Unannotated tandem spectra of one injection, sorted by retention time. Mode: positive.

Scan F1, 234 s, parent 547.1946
Peak m/z	RelativeIntensity
233.0760	140
335.1713	20
337.1026	999
338.1087	211
339.1135	34

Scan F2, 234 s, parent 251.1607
Peak m/z	RelativeIntensity
107.0874	91
208.1401	108
211.1012	72
236.0082	94
251.1587	999

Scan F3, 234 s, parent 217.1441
Peak m/z	RelativeIntensity
93.0547	134
105.0334	999
181.1170	242
185.0465	192
197.0208	196
197.0665	309
202.0134	226

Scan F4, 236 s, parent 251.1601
Peak m/z	RelativeIntensity
93.0675	197
95.0540	493
98.9840	876
163.0761	604
173.1268	604
192.1132	764
209.0496	432
217.1577	641
225.0912	727
232.1294	444
233.1425	999
249.1141	148
249.1400	493

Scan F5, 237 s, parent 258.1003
Peak m/z	RelativeIntensity
95.0743	105
103.0793	333
105.0113	240
105.0355	555
106.0370	500
126.0993	364
133.1011	327
160.9942	314
163.0028	469
163.0503	247
163.0766	672
164.0788	345
169.0468	210
178.1718	432
179.0023	586
197.0004	697
214.9932	413
215.0253	999
239.1669	154
255.0632	210
258.0983	370

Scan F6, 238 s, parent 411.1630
Peak m/z	RelativeIntensity
105.0378	27
121.0754	36
173.0965	28
189.1302	26
211.1274	31
217.0382	26
223.1160	33
225.1252	27
231.0962	67
233.0747	65
233.1947	31
237.1118	36
291.1261	60
292.1356	45
294.1378	26
318.1182	27
329.1525	27
329.1930	26
336.8904	26
351.1399	133
352.1166	28
352.1513	36
358.1094	37
367.1479	27
409.0322	29
409.1393	74
409.2095	51
411.1601	999

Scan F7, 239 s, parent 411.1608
Peak m/z	RelativeIntensity
95.0449	64
107.0843	64
131.0807	71
163.0508	73
179.0598	49
188.0617	53
191.0979	56
223.1315	69
227.0686	50
231.0844	52
233.1181	60
238.1021	48
239.1088	55
247.1352	73
261.1029	119
291.1104	174
292.1047	55
347.2491	52
351.1383	262
351.2083	69
352.1492	78
385.1985	60
391.2668	64
393.1996	52
409.1015	52
409.1927	129
409.2292	132
411.1621	999

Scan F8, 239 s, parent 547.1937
Peak m/z	RelativeIntensity
85.0265	51
120.8738	54
133.0848	50
163.0363	43
175.0882	52
216.1877	39
217.0750	49
230.1343	35
233.0337	48
233.0751	117
237.0977	36
253.0178	36
261.1053	106
264.1981	37
265.1710	47
291.0726	52
301.0755	67
307.1442	103
309.1264	49
309.1666	35
310.1535	46
337.0159	45
337.1049	999
338.1017	259
374.1629	52
512.2899	49
533.2621	49
545.2156	37

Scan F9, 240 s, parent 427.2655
Peak m/z	RelativeIntensity
86.1027	127
109.0995	87
118.0878	78
163.0482	78
170.0652	77
172.1360	130
175.1174	89
175.1328	63
197.0067	64
201.1140	64
207.1426	104
227.0883	84
232.0631	80
237.0940	72
258.0741	66
262.1277	78
264.1071	64
269.1342	61
296.1969	63
297.1232	64
313.1012	120
329.2093	80
349.1292	84
397.2061	66
411.2239	110
417.1198	100
425.2563	213
427.2673	999

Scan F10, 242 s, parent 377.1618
Peak m/z	RelativeIntensity
105.0344	183
149.0642	21
160.9899	102
163.0733	34
179.0012	60
191.0576	48
196.9807	29
197.0098	61
209.0648	26
215.0233	52
249.1028	28
258.1009	999
259.1055	88
260.1013	40
295.0872	164
296.0957	28
313.0969	123

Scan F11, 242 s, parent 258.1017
Peak m/z	RelativeIntensity
105.0315	876
106.0349	285
115.0005	134
130.9813	95
139.0117	89
145.0630	89
151.0290	100
156.1472	109
160.9921	996
163.0725	863
164.0807	999
173.0323	125
179.0003	371
179.9937	120
191.0421	228
193.0201	128
197.0128	899
203.0249	107
209.0598	232
210.0726	107
215.0249	970
227.0805	118
233.0332	98
234.1075	98
239.1248	293
240.1302	341
256.0594	96
258.0995	896

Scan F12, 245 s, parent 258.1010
Peak m/z	RelativeIntensity
105.0312	272
114.9714	80
115.0127	64
117.0924	234
137.1384	60
160.9897	334
163.0496	90
163.0777	591
164.0777	603
165.0790	113
173.0474	70
179.0034	239
191.0546	225
197.0121	346
197.0812	238
198.0105	114
204.2108	68
209.0685	145
214.9748	76
215.0232	999
216.0214	117
233.0282	68
237.0298	92
239.1196	185
239.1903	66
240.1308	399
255.0572	199
258.1027	717

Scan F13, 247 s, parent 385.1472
Peak m/z	RelativeIntensity
105.0037	243
105.0330	687
156.1466	213
162.9426	285
163.0419	273
163.0723	817
182.9672	266
183.0814	232
184.0872	201
187.0056	319
187.1102	201
205.0191	201
209.0291	220
212.9829	232
224.1355	243
252.9190	266
253.0152	706
263.2026	232
266.0914	517
267.0778	319
278.1477	213
283.1890	251
309.0575	323
311.0509	999
312.0507	551
366.2037	213
369.2242	228
383.1999	581

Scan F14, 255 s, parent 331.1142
Peak m/z	RelativeIntensity
91.0525	12
97.0619	10
105.0359	28
112.0849	9
137.0936	14
141.1043	8
149.0146	8
149.0621	112
150.0606	8
161.0950	16
171.0415	11
171.1196	11
173.0688	10
193.1072	9
226.0679	11
247.1604	8
263.0857	13
277.2301	8
293.1793	10
293.2178	8
297.1869	9
297.2347	9
309.0637	15
315.1313	9
322.0842	8
329.1501	8
329.2057	16
331.1131	999

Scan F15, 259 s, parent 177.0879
Peak m/z	RelativeIntensity
177.0467	144
177.0890	999
177.1147	146

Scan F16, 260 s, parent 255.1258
Peak m/z	RelativeIntensity
89.0663	217
105.0323	220
106.0429	207
115.0800	214
117.0961	297
135.0793	160
143.1066	217
153.1280	184
163.0736	999
165.1227	57
167.0019	90
179.0614	150
197.1216	170
215.0087	147
219.2130	154
227.0515	147
235.1265	150
239.1218	488
239.2536	184
245.0616	157

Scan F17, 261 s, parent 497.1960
Peak m/z	RelativeIntensity
149.0496	31
154.0695	25
157.0934	30
167.0759	29
173.0944	35
175.1113	58
181.1139	26
191.1336	24
198.1145	23
233.0784	40
235.1214	77
249.0771	32
259.0982	72
261.1100	999
262.0757	24
262.1130	45
297.1381	22
306.9122	24
317.1288	28
318.1404	30
337.0999	63
338.1223	30
377.1499	98
437.0803	44
437.1804	84
438.1781	41
495.1867	25
497.1998	502

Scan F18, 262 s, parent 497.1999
Peak m/z	RelativeIntensity
89.0556	21
97.0658	21
117.0793	23
123.0806	21
133.1010	23
175.1092	53
195.0562	20
233.0846	25
235.1295	52
259.0867	46
261.1086	999
262.1009	109
317.1288	28
337.0787	81
337.1294	21
377.0903	21
377.1562	80
437.1793	142
439.1853	30
483.2910	38
495.2281	21
497.1993	616

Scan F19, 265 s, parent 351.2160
Peak m/z	RelativeIntensity
111.1199	338
125.0970	604
161.1008	271
161.1213	375
164.0604	229
175.0693	291
175.1127	203
191.0417	427
195.1071	203
197.0949	229
198.9107	260
221.0529	271
229.1022	396
235.0071	281
245.0815	291
247.0777	323
249.1391	343
251.1257	385
265.1663	297
273.1366	213
279.1881	297
288.1641	245
327.0662	239
331.1858	328
334.2708	333
335.1558	255
349.1560	208
349.1906	999

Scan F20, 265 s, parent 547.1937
Peak m/z	RelativeIntensity
133.0943	21
177.1119	39
221.1075	28
233.0822	121
234.0869	24
261.1106	31
283.1656	33
307.1522	24
337.1027	999
338.1028	201
339.1100	36

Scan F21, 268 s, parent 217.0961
Peak m/z	RelativeIntensity
105.0234	123
177.0927	188
195.0418	107
205.1123	179
217.0977	999

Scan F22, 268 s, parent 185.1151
Peak m/z	RelativeIntensity
98.9768	117
105.0398	134
149.1355	158
167.1374	89
171.0543	89
176.8791	45
178.9741	78
185.1124	999

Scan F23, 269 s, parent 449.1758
Peak m/z	RelativeIntensity
89.0608	16
101.0373	15
133.0900	24
179.0852	18
183.1001	17
203.1307	24
245.1292	20
247.0751	16
247.1554	15
250.0861	19
259.1275	22
261.1060	22
262.0755	15
264.1356	17
281.1368	27
305.7346	15
319.1911	16
333.0939	104
334.0864	32
347.1877	15
350.6650	18
411.2969	15
429.2485	26
439.7101	18
447.1381	20
447.2239	21
447.2605	41
449.1792	999

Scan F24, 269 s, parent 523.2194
Peak m/z	RelativeIntensity
117.0713	45
127.0559	37
131.0901	34
163.0779	39
174.0723	37
183.1088	32
201.1376	32
223.0956	51
261.1107	108
262.1499	45
263.1073	33
283.1283	52
286.0701	33
334.1685	49
335.1477	34
337.1153	77
343.1714	49
360.2725	39
379.2521	33
403.1263	69
403.9284	35
463.1948	237
464.2076	101
465.1972	50
507.9964	37
521.2371	43
521.3287	76
523.2149	999

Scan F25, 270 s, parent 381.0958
Peak m/z	RelativeIntensity
99.0449	80
99.0756	79
105.0346	55
110.0688	68
115.0560	84
119.0439	78
137.0883	64
161.0802	62
167.1092	68
175.1380	79
183.1393	92
185.0556	73
195.0945	67
227.1318	80
233.0819	290
240.1408	60
240.1621	80
247.1762	72
249.0764	52
261.0560	78
289.1884	72
290.1846	53
312.1896	70
355.2356	67
357.1618	52
363.2115	93
379.1996	173
381.0957	999

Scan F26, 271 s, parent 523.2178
Peak m/z	RelativeIntensity
99.0880	84
123.0467	76
133.0840	91
146.0715	75
159.1154	84
195.1608	95
235.0863	100
245.1879	87
254.9881	68
261.0916	79
261.1141	129
270.0632	71
278.2482	76
283.1487	81
313.1441	88
337.1009	261
337.2354	69
363.1319	94
366.1360	119
369.1530	85
386.2320	72
403.1170	76
403.1535	90
462.1815	90
463.2082	69
504.3313	80
521.3293	115
523.2145	999

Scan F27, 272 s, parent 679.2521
Peak m/z	RelativeIntensity
91.0549	23
147.1212	21
159.0901	20
175.1143	40
277.1734	20
335.1489	21
335.1808	21
336.9914	23
337.1027	561
337.2009	23
338.1023	149
339.0700	20
339.1104	21
365.1355	999
366.0975	36
366.1416	264
367.1188	32
367.1441	62
395.2184	21
403.2579	21
677.3576	25

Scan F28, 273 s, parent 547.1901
Peak m/z	RelativeIntensity
89.0601	22
115.9496	33
131.0513	26
133.0572	23
179.0952	22
189.0940	28
190.1690	22
213.1674	22
227.1295	22
233.0778	151
234.0771	40
235.0816	27
307.0490	22
307.1431	24
309.1729	32
309.2089	29
310.1897	26
311.2394	25
335.0929	33
335.1479	29
336.9553	27
337.1047	999
338.1050	266
339.1079	41
354.2227	24
397.1195	24
431.2121	31
545.2383	39

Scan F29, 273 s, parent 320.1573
Peak m/z	RelativeIntensity
137.0519	92
149.1354	98
150.0694	89
153.0886	47
191.0696	143
197.1081	157
198.0872	116
198.1144	54
199.1232	89
266.2225	67
269.1247	40
277.2129	96
285.0503	72
298.0435	90
302.1989	65
318.1752	52
320.1553	999

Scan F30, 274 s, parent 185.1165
Peak m/z	RelativeIntensity
127.1167	999
139.0655	616
145.1223	561
149.1301	397
166.1017	616

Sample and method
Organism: Homo sapiens
Mass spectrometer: maXis
Method: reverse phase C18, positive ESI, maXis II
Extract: 80% methanol
Treatment: decomposition of donor body outdoors
Clinical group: deceased
Material: skin swab
Dataset: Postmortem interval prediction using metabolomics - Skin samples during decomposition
